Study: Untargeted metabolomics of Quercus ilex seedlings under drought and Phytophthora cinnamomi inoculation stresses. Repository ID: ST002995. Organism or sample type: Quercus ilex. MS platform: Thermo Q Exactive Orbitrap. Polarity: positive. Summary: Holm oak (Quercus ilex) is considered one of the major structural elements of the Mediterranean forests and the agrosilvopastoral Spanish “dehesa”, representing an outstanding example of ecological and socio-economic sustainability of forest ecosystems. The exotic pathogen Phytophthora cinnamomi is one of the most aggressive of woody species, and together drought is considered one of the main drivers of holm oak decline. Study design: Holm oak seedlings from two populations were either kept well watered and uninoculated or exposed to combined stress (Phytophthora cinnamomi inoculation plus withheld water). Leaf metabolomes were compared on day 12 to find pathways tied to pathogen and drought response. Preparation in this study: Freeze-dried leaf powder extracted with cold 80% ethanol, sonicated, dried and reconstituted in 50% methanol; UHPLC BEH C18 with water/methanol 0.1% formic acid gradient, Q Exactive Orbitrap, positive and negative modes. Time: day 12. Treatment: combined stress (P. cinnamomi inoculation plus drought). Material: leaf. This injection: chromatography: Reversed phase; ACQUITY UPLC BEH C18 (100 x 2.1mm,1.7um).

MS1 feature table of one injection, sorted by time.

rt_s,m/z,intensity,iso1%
27,112.8954,1.1e7,-
27,282.0866,6.6e6,27
27,233.0502,6.0e6,-
27,171.0163,5.7e6,-
27,174.8956,4.9e6,-
27,155.0424,4.8e6,-
27,103.6046,1.8e6,-
27,158.9217,1.7e6,-
28,221.0416,8.8e6,-
28,122.0809,8.1e6,-
28,171.0835,7.9e6,-
28,263.0730,7.0e6,-
28,185.0320,5.6e6,-
28,189.1342,5.2e6,-
28,224.1124,5.1e6,-
28,335.1517,4.7e6,-
28,355.1151,4.1e6,-
28,309.0576,4.1e6,-
28,527.1363,2.4e6,32
28,385.0914,1.9e6,-
28,337.1711,1.4e6,-
28,455.1152,1.3e7,-
28,205.0677,1.0e7,-
28,439.1414,8.2e6,-
28,156.0765,7.1e6,-
28,543.1311,6.8e6,18
28,351.1466,6.8e6,-
28,235.0209,6.5e6,-
28,189.0366,5.6e6,-
28,258.1443,4.4e6,-
28,277.0315,4.4e6,-
28,205.0106,4.1e6,-
28,289.1025,4.1e6,-
28,460.1652,3.9e6,-
28,242.1017,3.2e6,-
28,88.0391,3.0e6,-
28,425.1045,2.9e6,-
28,254.1230,2.8e6,-
28,691.2267,2.5e6,-
28,250.1644,2.3e6,-
28,152.0914,1.8e6,-
28,273.1187,1.7e6,-
28,256.1020,1.5e6,-
28,335.0734,1.5e6,-
28,414.0447,1.5e6,-
28,309.1287,1.3e7,-
28,275.1232,7.6e6,-
28,270.1178,5.7e6,-
28,266.1229,5.0e6,-
28,343.1229,5.0e6,-
28,304.1497,4.8e6,-
28,527.1572,4.8e6,-
28,213.0965,4.7e6,-
28,344.1545,4.6e6,-
28,476.1603,4.5e6,-
28,225.0153,4.1e6,-
28,441.0995,3.8e6,-
28,345.1385,3.7e6,-
28,258.1093,3.5e6,-
28,194.1020,2.7e6,-
28,474.1810,2.6e6,-
28,73.0646,2.6e6,-
28,159.0761,2.2e6,-
28,169.0492,2.1e6,-
28,475.1759,2.1e6,-
28,86.0598,1.7e6,-
28,432.1705,1.5e6,-
29,289.0913,1.2e7,-
29,183.0860,1.0e7,-
29,84.0441,9.4e6,-
29,81.0333,9.1e6,-
29,132.0652,8.3e6,-
29,271.0806,7.4e6,32
29,73.0282,7.0e6,-
29,252.1072,6.4e6,-
29,295.1131,6.2e6,-
29,143.0700,6.1e6,-
29,342.1388,6.0e6,-
29,490.1753,5.5e6,-
29,291.1069,5.5e6,-
29,257.1126,4.7e6,-
29,264.1073,4.5e6,-
29,225.1077,4.2e6,-
29,273.0965,3.9e6,-
29,259.0809,3.8e6,-
29,268.1025,3.7e6,-
29,141.0543,3.7e6,-
29,91.0387,3.5e6,-
29,307.1015,3.5e6,-
29,489.1806,3.3e6,-
29,125.0595,3.3e6,-
29,185.0442,3.2e6,-
29,247.0806,3.0e6,-
29,221.1128,3.0e6,-
29,363.0680,2.9e6,-
29,179.0546,2.9e6,-
29,487.1647,2.8e6,-
29,197.1017,2.8e6,-
29,161.0441,2.7e6,-
29,223.0596,2.7e6,-
29,296.0972,2.4e6,-
29,74.0598,2.3e6,-
29,70.0367,2.3e6,-
29,309.1177,2.2e6,-
29,167.0335,2.0e6,-
29,448.1652,1.9e6,-
29,87.0551,1.8e6,-
29,223.0919,1.7e6,-
29,411.0890,1.7e6,-
29,74.0234,1.4e6,-
29,195.0861,1.4e6,-
29,172.1076,1.4e6,-
29,117.0543,1.3e7,-
29,202.0706,1.1e7,-
29,191.1023,1.1e7,-
29,93.0544,1.0e7,-
29,395.1153,1.0e7,-
29,113.0706,9.0e6,-
29,159.0285,8.6e6,-
29,132.0765,8.5e6,-
29,141.0179,8.3e6,-
29,153.0755,8.2e6,-
29,113.0230,7.2e6,-
29,149.0442,7.0e6,-
29,128.0703,6.7e6,-
29,305.1338,6.6e6,-
29,135.0648,5.2e6,-
29,255.0970,4.8e6,-
29,250.0917,4.4e6,-
29,178.0706,4.4e6,-
29,105.0544,4.3e6,-
29,292.1021,4.1e6,-
29,296.1336,4.0e6,-
29,234.0967,3.9e6,-
29,269.0862,3.9e6,-
29,141.0656,3.9e6,-
29,144.0652,3.7e6,-
29,337.1113,3.6e6,-
29,280.1023,3.1e6,-
29,123.0550,3.1e6,-
29,273.0635,3.0e6,-
29,123.0649,3.0e6,-
29,423.0889,2.8e6,-
29,205.0815,2.7e6,-
29,255.1069,2.5e6,-
29,223.0807,2.4e6,-
29,208.0811,2.4e6,-
29,216.0861,2.3e6,-
29,213.0422,2.1e6,-
29,335.0942,2.1e6,-
29,236.1123,1.9e6,-
29,328.1053,1.8e6,-
29,235.0919,1.7e6,-
29,285.0635,1.6e6,-
29,264.0709,1.1e7,-
29,357.1385,8.3e6,-
29,287.0793,7.2e6,-
29,253.1025,6.6e6,-
29,322.1419,6.1e6,-
29,186.0757,5.8e6,-
29,174.0393,5.1e6,-
29,70.0649,4.2e6,-
29,110.0598,3.2e6,-
29,161.0917,3.1e6,-
29,355.1229,2.8e6,-
29,75.0439,2.6e6,-
29,295.1021,2.1e6,-
29,368.1546,1.8e6,-
29,190.0706,1.7e6,-
29,210.0391,1.7e6,-
29,384.1495,1.6e6,-
29,168.0652,1.6e6,-
29,113.0594,1.3e7,-
29,291.0852,1.2e7,15
29,306.0927,1.1e7,17
29,112.0472,1.1e7,8
29,199.0632,1.0e7,-
29,131.1176,9.1e6,-
29,385.1333,9.1e6,-
29,229.0815,9.0e6,-
29,167.0910,8.4e6,-
29,218.1019,7.7e6,-
29,146.0445,7.3e6,-
29,229.1179,7.2e6,-
29,244.0924,6.8e6,-
29,300.1549,6.5e6,-
29,202.1070,6.4e6,-
29,314.0911,6.3e6,-
29,259.1284,5.8e6,-
29,199.0707,4.9e6,-
29,176.1025,4.7e6,-
29,114.0912,4.2e6,-
29,178.1070,3.8e6,-
29,93.0333,3.8e6,-
29,257.0686,3.8e6,-
29,217.1291,3.7e6,-
29,270.1079,3.7e6,-
29,162.1121,3.7e6,-
29,278.1229,3.3e6,-
29,205.1179,3.3e6,-
29,201.0865,2.8e6,-
29,74.0962,2.7e6,-
29,465.0654,2.7e6,-
29,308.1337,2.6e6,-
29,607.2067,2.0e6,-
29,208.1174,1.9e6,-
29,158.1173,1.9e6,-
29,227.0908,1.6e6,-
29,345.1206,1.6e6,-
29,236.0761,1.5e6,-
30,241.1541,1.3e7,11
30,87.0438,1.3e7,-
30,152.0703,1.1e7,-
30,150.0772,9.0e6,-
30,137.0586,7.7e6,-
30,220.1175,6.7e6,-
30,198.0757,5.9e6,18
30,103.0387,5.4e6,-
30,194.1173,5.3e6,-
30,189.0502,4.0e6,-
30,190.1070,4.0e6,-
30,867.2115,3.7e6,50
30,215.1387,3.5e6,-
30,174.1121,3.5e6,-
30,227.0580,3.5e6,-
30,71.0489,3.3e6,-
30,232.1175,3.3e6,-
30,265.0913,3.0e6,-
30,154.0495,2.6e6,-
30,219.0970,2.4e6,-
30,359.1001,2.3e6,-
30,134.0599,2.1e6,-
30,182.0808,2.0e6,-
30,335.0386,2.0e6,-
30,303.0131,1.9e6,-
30,119.0336,1.8e6,-
30,328.1234,1.8e6,-
30,241.0813,1.8e6,-
30,108.0805,1.7e6,-
30,189.1232,1.5e6,-
30,172.0965,1.4e6,-
30,177.0390,1.4e6,-
30,883.2065,1.4e6,-
30,241.0736,8.6e6,13
30,162.0757,7.8e6,-
30,197.0475,6.6e6,-
30,153.0577,5.7e6,-
30,156.0652,4.6e6,-
30,181.0525,4.2e6,-
30,125.0231,3.9e6,-
30,289.0695,3.8e6,-
30,192.0499,3.7e6,-
30,497.0917,3.6e6,32
30,935.0772,3.5e6,43
30,238.0917,3.2e6,-
30,167.0370,2.2e6,-
30,158.1536,1.9e6,-
30,165.0577,1.5e6,-
30,262.0917,1.5e6,-
30,227.1022,1.4e6,-
30,153.0543,2.9e6,-
30,177.0754,2.9e6,-
30,262.1280,2.4e6,-
30,263.0879,1.9e6,-
30,107.0701,1.6e6,-
31,280.1387,1.0e7,12
31,143.0337,4.0e6,-
31,226.1280,3.3e6,-
31,172.0601,2.7e6,-
31,155.0336,1.7e6,-
31,79.0210,1.6e6,-
31,300.1436,1.5e6,-
31,224.0909,1.4e6,-
31,158.0809,5.6e6,-
31,133.0493,5.4e6,-
31,300.1285,3.1e6,-
31,245.0764,2.4e6,-
31,328.1596,2.4e6,-
31,228.1073,2.4e6,-
31,222.0605,2.3e6,-
31,256.1386,2.2e6,-
31,123.0472,2.1e6,-
31,293.0980,1.5e6,-
31,238.1280,8.4e6,10
31,72.0806,5.5e6,-
31,310.1491,4.9e6,12
31,274.0916,4.0e6,-
31,211.1001,3.7e6,-
31,298.1492,3.5e6,-
31,160.0601,3.5e6,-
31,206.0655,2.9e6,-
31,131.0101,2.7e6,-
31,307.0807,1.9e6,-
31,189.0946,1.8e6,-
32,113.0343,6.2e6,-
32,305.0842,4.2e6,-
32,321.1151,2.0e6,-
32,407.1153,8.0e6,17
32,275.0735,7.6e6,10
32,270.1179,5.6e6,12
32,211.0634,1.5e6,-
33,189.0727,3.6e6,-
33,340.1233,4.7e6,17
33,345.0788,3.9e6,15
33,159.0624,1.0e7,6
33,291.9872,2.1e6,-
34,173.0414,1.6e6,-
35,157.0104,8.7e6,4
35,89.0595,7.1e6,-
36,319.0635,2.0e6,-
36,314.1075,1.9e6,14
39,229.1544,6.4e6,12
39,102.1276,2.4e6,-
39,123.0551,3.2e6,9
40,143.0677,5.8e6,6
40,196.0577,1.7e6,-
41,103.0752,2.5e6,-
41,500.1028,1.5e6,-
41,227.0158,1.4e6,-
42,150.0773,2.8e6,-
42,241.1543,1.9e6,14
42,210.0606,8.6e6,-
42,129.0180,7.8e6,6
42,85.0646,5.7e6,-
42,147.0286,4.5e6,-
42,175.0234,3.9e6,7
42,291.9509,2.5e6,-
42,193.0341,2.5e6,-
42,157.0130,1.8e6,20
42,149.0023,1.6e6,-
42,139.0024,4.3e6,8
42,111.0075,1.8e6,-
43,152.0704,3.1e6,7
43,261.0367,2.1e6,-
43,434.1652,1.8e6,20
43,298.1494,1.4e6,-
44,332.1336,3.9e6,16
44,139.0388,4.9e6,-
44,102.9701,1.8e6,-
45,130.0497,1.2e7,5
49,240.1438,4.2e6,10
49,195.0862,2.1e6,8
49,376.1597,1.9e6,20
50,123.0439,5.8e6,8
50,344.1336,4.0e6,17
50,101.0232,6.0e6,-
50,147.0439,3.4e6,-
51,119.0490,2.8e6,8
51,140.0704,1.4e6,-
52,207.0861,2.3e6,-
52,138.0912,5.7e6,9
52,229.0679,2.7e6,-
53,231.0837,9.1e6,-
53,226.1282,3.6e6,8
53,188.0551,1.9e6,-
53,314.0914,1.6e6,12
53,170.0445,1.4e6,-
55,74.0599,3.2e6,-
55,169.0467,2.8e6,8
56,143.0337,3.5e6,7
56,102.9701,1.9e6,-
59,268.1037,2.9e6,10
59,286.0918,2.9e6,14
59,113.0231,2.6e6,6
60,161.0110,5.3e6,6
60,151.0388,2.0e6,10
62,86.0963,6.7e6,5
62,171.0286,2.4e6,-
62,202.0708,2.3e6,-
63,152.0564,2.1e6,-
63,171.0264,1.6e6,-
64,284.0987,4.5e6,10
64,302.0868,3.9e6,14
64,212.0915,1.5e6,-
64,137.0596,6.6e6,9
65,179.0700,1.0e7,11
65,237.0731,7.2e6,10
65,197.0807,2.5e6,12
65,102.9701,1.9e6,-
66,129.0544,8.7e6,-
66,102.9700,2.0e6,-
68,294.1544,3.7e6,-
68,184.0602,2.7e6,10
69,201.0730,1.9e6,9
70,345.0812,2.9e6,16
70,210.0733,1.5e6,-
71,170.0809,3.8e6,9
72,129.0544,8.4e6,-
72,102.9701,2.1e6,-
74,935.0776,3.4e6,44
74,220.0813,2.2e6,8
75,129.0544,7.8e6,-
75,221.0918,2.2e6,13
77,102.9701,2.1e6,-
77,131.0701,2.4e6,-
77,99.0439,2.3e6,7
79,289.0891,2.1e6,12
79,129.0544,7.7e6,-
80,303.1047,2.1e6,13
80,102.9701,2.1e6,-
